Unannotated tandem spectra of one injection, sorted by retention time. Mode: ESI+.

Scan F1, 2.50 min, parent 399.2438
{"mz": [57.072, 59.060, 95.085, 129.058, 145.102, 149.128, 159.114, 199.071, 240.873, 255.193, 255.206, 299.162, 317.117, 338.966, 339.286, 353.314, 353.330, 363.308, 371.328, 380.950, 381.312, 382.286, 382.300, 399.247],
 "intensity": [86, 22, 55, 80, 128, 35, 54, 237, 319, 45, 45, 226, 25, 235, 26, 27, 133, 108, 109, 999, 193, 55, 28, 907]}

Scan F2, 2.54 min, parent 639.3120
{"mz": [337.022, 338.026, 339.028, 393.087, 394.089, 395.091, 470.120, 471.122, 525.179, 526.184, 527.186, 582.245, 583.249, 639.311],
 "intensity": [17, 20, 16, 12, 22, 19, 12, 12, 13, 49, 115, 92, 465, 999]}

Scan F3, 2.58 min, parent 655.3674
{"mz": [525.179, 526.183, 581.242, 582.246, 637.305, 638.308],
 "intensity": [34, 93, 81, 403, 25, 999]}

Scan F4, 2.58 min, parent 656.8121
{"mz": [337.024, 393.085, 525.182, 526.181, 527.187, 528.189, 581.242, 582.245, 583.247, 584.252, 637.305, 638.307, 639.310, 640.313, 648.298, 648.795, 654.333, 656.809],
 "intensity": [28, 29, 88, 42, 37, 38, 346, 132, 179, 232, 999, 222, 299, 825, 44, 24, 156, 212]}

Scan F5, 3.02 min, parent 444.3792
{"mz": [59.062, 185.119, 236.208, 311.298, 395.326, 427.335, 444.379],
 "intensity": [828, 23, 24, 25, 31, 18, 999]}

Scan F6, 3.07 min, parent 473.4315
{"mz": [88.113, 413.252, 413.263, 473.430],
 "intensity": [999, 20, 34, 739]}

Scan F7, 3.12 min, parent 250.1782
{"mz": [149.026, 204.137, 204.194, 208.930, 232.165, 250.174],
 "intensity": [78, 46, 137, 69, 49, 999]}

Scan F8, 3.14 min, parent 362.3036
{"mz": [57.071, 71.086, 85.101, 95.085, 109.101, 123.116, 253.251, 271.262, 327.288, 345.299],
 "intensity": [48, 46, 32, 41, 22, 24, 266, 58, 999, 519]}

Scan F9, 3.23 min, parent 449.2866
{"mz": [104.992, 307.252, 315.222, 366.111, 367.280, 389.263, 407.264, 449.287],
 "intensity": [106, 21, 53, 58, 999, 280, 52, 284]}

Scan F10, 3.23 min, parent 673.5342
{"mz": [329.242, 367.280, 389.259, 638.468, 656.426, 673.534],
 "intensity": [999, 160, 41, 22, 20, 799]}

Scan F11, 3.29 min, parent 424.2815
{"mz": [96.994, 222.125, 236.140, 237.149, 239.150, 251.167, 252.138, 265.145, 265.178, 266.152, 282.155, 309.210, 310.144, 323.226, 341.237, 359.248, 363.898, 364.254, 378.278, 383.247, 383.284, 406.236, 406.351, 407.151, 407.271, 407.332, 424.283],
 "intensity": [57, 65, 18, 638, 23, 16, 40, 38, 27, 187, 14, 38, 34, 382, 145, 15, 17, 27, 66, 34, 24, 20, 20, 14, 18, 29, 999]}

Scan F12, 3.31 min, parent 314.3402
{"mz": [57.073, 80.949, 91.056, 92.059, 123.116, 149.022, 150.027, 163.076, 205.086, 206.087, 206.102, 279.234, 296.296, 296.334, 297.279, 314.342],
 "intensity": [17, 9, 108, 74, 11, 137, 94, 9, 19, 43, 10, 34, 57, 45, 57, 999]}

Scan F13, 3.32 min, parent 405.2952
{"mz": [59.068, 139.085, 293.170, 323.224, 341.241, 345.197, 364.218, 364.244, 388.196, 405.298],
 "intensity": [12, 25, 37, 122, 20, 40, 117, 51, 11, 999]}

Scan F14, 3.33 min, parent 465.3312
{"mz": [59.061, 74.098, 75.102, 171.137, 172.147, 297.279, 298.283, 301.140, 313.274, 323.225, 344.009, 347.291, 364.217, 391.212, 405.229, 421.012, 423.240, 433.333, 447.366, 447.421],
 "intensity": [55, 232, 37, 56, 38, 74, 25, 50, 101, 86, 27, 27, 328, 307, 999, 29, 324, 30, 212, 30]}

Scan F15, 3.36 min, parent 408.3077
{"mz": [81.020, 94.026, 122.058, 136.072, 149.023, 150.088, 164.104, 178.119, 192.136, 195.123, 206.151, 220.167, 221.175, 222.183, 236.161, 248.162, 249.169, 250.177, 266.173, 294.167, 362.303, 391.283, 391.342, 408.309],
 "intensity": [143, 56, 21, 44, 93, 64, 80, 98, 65, 73, 108, 100, 890, 42, 61, 65, 53, 999, 326, 63, 343, 38, 59, 611]}

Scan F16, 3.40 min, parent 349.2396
{"mz": [56.967, 59.062, 86.095, 113.058, 149.020, 153.020, 203.179, 254.915, 282.253, 282.277, 282.298, 286.898, 287.901, 293.258, 296.914, 314.924, 315.923, 331.951, 331.999, 332.936, 349.241],
 "intensity": [7, 8, 5, 8, 5, 8, 6, 9, 7, 17, 7, 30, 17, 19, 20, 28, 5, 21, 10, 15, 999]}

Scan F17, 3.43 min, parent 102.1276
{"mz": [58.067, 60.047, 60.083, 102.129],
 "intensity": [77, 912, 302, 999]}

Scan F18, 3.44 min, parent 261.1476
{"mz": [54.990, 98.976, 99.980, 107.080, 128.954, 139.999, 141.003, 158.998, 159.032, 160.006, 160.033, 178.010, 178.046, 178.971, 200.968, 201.015, 201.065, 219.034, 220.070],
 "intensity": [100, 999, 134, 33, 110, 267, 261, 508, 291, 41, 482, 107, 64, 86, 46, 23, 76, 24, 48]}

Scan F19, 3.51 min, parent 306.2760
{"mz": [88.112, 133.104, 219.172, 227.198, 306.277],
 "intensity": [103, 52, 44, 23, 999]}

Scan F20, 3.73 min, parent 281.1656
{"mz": [98.977, 122.032, 123.040, 149.023, 150.026, 151.027, 206.089, 207.092, 281.168],
 "intensity": [22, 35, 25, 393, 692, 999, 46, 81, 148]}

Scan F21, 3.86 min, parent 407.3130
{"mz": [69.082, 95.083, 149.022, 155.010, 155.025, 284.265, 286.977, 305.000, 346.881, 346.999, 363.287, 389.336, 407.313],
 "intensity": [7, 6, 10, 13, 13, 10, 10, 25, 11, 11, 96, 20, 999]}

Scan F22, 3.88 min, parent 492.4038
{"mz": [102.129, 149.023, 163.012, 251.045, 307.109, 324.101, 363.173, 380.172, 419.237, 451.307, 460.382, 474.432, 474.755, 475.272, 475.297, 490.718, 492.401],
 "intensity": [999, 34, 54, 102, 223, 42, 592, 27, 296, 89, 70, 51, 20, 20, 476, 21, 486]}

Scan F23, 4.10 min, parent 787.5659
{"mz": [173.041, 184.072, 285.167, 397.292, 415.302, 787.569],
 "intensity": [27, 38, 74, 734, 152, 999]}

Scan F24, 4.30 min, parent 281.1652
{"mz": [121.027, 122.031, 123.033, 149.023, 150.026, 151.028, 205.086, 206.092, 207.092, 239.156, 281.165],
 "intensity": [29, 60, 72, 465, 923, 999, 31, 100, 160, 50, 231]}

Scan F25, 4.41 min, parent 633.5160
{"mz": [166.071, 263.171, 362.287, 375.297, 389.319, 417.342, 431.360, 459.381, 473.414, 501.442, 502.446, 517.430, 531.449, 545.466, 559.482, 573.494, 615.504, 633.517],
 "intensity": [15, 7, 13, 32, 8, 9, 11, 6, 6, 15, 26, 24, 310, 99, 79, 12, 80, 999]}

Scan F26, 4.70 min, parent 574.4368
{"mz": [102.127, 147.114, 149.020, 185.077, 185.087, 205.079, 205.092, 237.229, 262.982, 279.156, 284.330, 299.259, 315.146, 361.195, 411.306, 411.383, 427.301, 441.355, 455.340, 473.322, 539.361, 557.413, 572.624, 572.670, 574.439],
 "intensity": [222, 14, 14, 16, 12, 17, 9, 24, 40, 17, 136, 13, 28, 30, 66, 32, 52, 25, 8, 96, 27, 28, 19, 9, 999]}

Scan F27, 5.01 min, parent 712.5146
{"mz": [88.112, 146.981, 184.074, 199.136, 365.229, 507.446, 529.419, 571.469, 653.416, 695.456, 710.465, 712.511],
 "intensity": [117, 16, 39, 6, 13, 36, 24, 13, 40, 8, 16, 999]}

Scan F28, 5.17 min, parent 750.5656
{"mz": [146.981, 184.072, 478.325, 496.341, 545.456, 561.492, 567.437, 691.430, 750.560],
 "intensity": [38, 226, 27, 48, 35, 14, 232, 242, 999]}

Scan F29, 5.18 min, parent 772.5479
{"mz": [146.981, 184.072, 313.271, 382.440, 431.188, 518.217, 587.500, 589.479, 685.409, 698.520, 713.471, 714.502, 754.534, 770.061, 772.546],
 "intensity": [7, 47, 8, 32, 7, 15, 13, 156, 40, 6, 126, 9, 8, 10, 999]}

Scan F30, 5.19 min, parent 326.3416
{"mz": [57.073, 59.053, 83.086, 88.110, 98.985, 128.953, 152.060, 155.030, 174.990, 175.136, 215.034, 228.092, 229.094, 229.112, 233.036, 250.999, 285.165, 309.199, 309.230, 326.341],
 "intensity": [18, 19, 7, 26, 112, 12, 74, 20, 155, 24, 48, 18, 9, 33, 56, 151, 137, 26, 39, 999]}

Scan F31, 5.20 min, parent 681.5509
{"mz": [184.072, 468.469, 492.481, 498.485, 622.477, 681.550],
 "intensity": [29, 25, 7, 175, 315, 999]}

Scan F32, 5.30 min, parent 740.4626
{"mz": [86.096, 162.955, 184.072, 490.294, 519.442, 541.477, 549.493, 551.493, 557.400, 557.451, 599.508, 616.502, 680.437, 681.390, 681.442, 738.141, 740.467],
 "intensity": [14, 64, 61, 35, 16, 62, 40, 25, 30, 67, 41, 14, 33, 244, 460, 17, 999]}

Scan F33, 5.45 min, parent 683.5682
{"mz": [494.486, 494.495, 500.502, 518.524, 624.493, 681.361, 683.566],
 "intensity": [8, 9, 170, 10, 316, 9, 999]}

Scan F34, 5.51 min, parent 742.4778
{"mz": [162.954, 184.073, 521.458, 543.438, 559.414, 683.405, 726.505, 740.089, 742.480],
 "intensity": [28, 60, 15, 10, 13, 220, 8, 8, 999]}

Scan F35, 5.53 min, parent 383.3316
{"mz": [83.057, 93.070, 111.117, 119.084, 149.134, 159.118, 165.130, 191.180, 219.214, 291.167, 293.176, 301.141, 325.291, 365.318, 383.332],
 "intensity": [85, 25, 27, 46, 31, 32, 22, 24, 25, 87, 58, 856, 76, 65, 999]}

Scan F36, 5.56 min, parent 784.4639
{"mz": [184.073, 313.274, 543.436, 599.504, 601.477, 601.507, 643.526, 667.430, 725.473, 725.504, 726.504, 734.486, 784.465],
 "intensity": [83, 63, 71, 897, 20, 20, 29, 110, 19, 23, 458, 22, 999]}

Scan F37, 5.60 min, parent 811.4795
{"mz": [339.288, 340.293, 625.519, 626.522, 694.454, 726.505, 753.523, 811.485],
 "intensity": [42, 34, 103, 999, 24, 104, 85, 282]}

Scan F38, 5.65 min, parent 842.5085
{"mz": [59.063, 162.955, 184.072, 337.274, 339.291, 363.290, 389.307, 391.317, 518.494, 621.491, 623.493, 625.519, 626.517, 643.467, 659.441, 755.457, 767.467, 776.509, 782.456, 783.438, 783.507, 784.600, 807.560, 808.575, 824.584, 825.562, 826.531, 842.507],
 "intensity": [21, 10, 32, 6, 35, 14, 24, 7, 9, 5, 6, 18, 14, 25, 17, 10, 5, 7, 9, 188, 7, 6, 9, 6, 19, 26, 26, 999]}

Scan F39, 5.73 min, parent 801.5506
{"mz": [184.073, 185.077, 219.173, 223.971, 339.289, 365.304, 431.187, 432.189, 444.217, 457.203, 458.208, 475.222, 476.222, 503.295, 518.215, 602.528, 615.526, 616.537, 617.459, 618.457, 622.482, 660.445, 682.454, 713.443, 714.446, 718.522, 741.445, 741.573, 742.458, 743.466, 758.422, 783.567, 784.517, 784.541, 798.969, 801.558],
 "intensity": [75, 10, 220, 11, 48, 45, 10, 6, 10, 21, 24, 10, 12, 8, 11, 21, 8, 70, 9, 18, 10, 8, 14, 17, 130, 8, 10, 8, 29, 14, 12, 14, 23, 7, 6, 999]}

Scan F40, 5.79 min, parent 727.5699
{"mz": [135.117, 146.982, 184.072, 339.297, 522.461, 522.512, 542.488, 543.497, 544.439, 544.497, 586.491, 667.485, 668.430, 668.492, 668.527, 709.571, 725.225, 727.567],
 "intensity": [8, 13, 174, 8, 9, 6, 11, 30, 20, 66, 6, 28, 15, 133, 8, 5, 7, 999]}

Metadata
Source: Homo sapiens
Method: QTOF positive mode
Genotype: GCKR wild type overexpression
Treatment: oleic acid
Material: cells
Dose: 200 uM
Strain: Huh7 Lok cell line
Medium: delipidated serum DMEM
Time: 24 h
Data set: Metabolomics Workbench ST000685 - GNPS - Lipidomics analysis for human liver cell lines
